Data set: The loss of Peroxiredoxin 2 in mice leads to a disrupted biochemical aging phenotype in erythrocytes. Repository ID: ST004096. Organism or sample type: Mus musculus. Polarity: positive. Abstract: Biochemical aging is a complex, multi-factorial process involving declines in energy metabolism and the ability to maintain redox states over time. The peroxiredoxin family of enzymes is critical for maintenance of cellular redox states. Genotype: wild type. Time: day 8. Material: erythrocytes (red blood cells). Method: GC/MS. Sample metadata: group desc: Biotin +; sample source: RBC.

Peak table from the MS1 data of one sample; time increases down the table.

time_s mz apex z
428 222.3 7.6e4 -
429 193.2 6.4e4 -
429 75.3 6.1e4 -
429 133.1 7.9e4 1
429 206.6 1.4e5 -
430 70.0 8.1e4 -
431 72.2 1.3e5 -
431 192.1 8.5e4 -
431 223.1 8.0e4 -
432 86.1 9.9e4 -
435 191.1 6.7e4 -
435 281.1 9.8e4 -
435 72.2 9.1e4 -
436 120.0 8.6e4 -
436 96.0 6.2e4 -
436 112.1 1.3e5 -
436 72.6 1.3e5 -
437 58.1 8.2e4 -
438 146.5 1.3e5 -
438 373.1 6.6e4 -
439 72.4 1.1e5 -
440 114.2 7.0e4 -
440 71.9 8.3e4 -
440 206.6 1.4e5 -
440 95.9 7.5e4 -
440 93.0 6.0e4 -
441 192.2 6.6e4 -
441 86.2 9.5e4 -
441 209.1 8.1e4 -
442 281.1 9.4e4 -
444 148.0 1.3e5 -
445 56.0 6.1e4 -
445 280.9 6.3e4 -
445 55.1 6.7e4 -
446 146.4 1.0e5 -
446 133.1 6.5e4 -
446 193.1 6.1e4 -
446 149.2 6.2e4 -
447 145.9 6.6e4 -
447 77.1 1.0e5 -
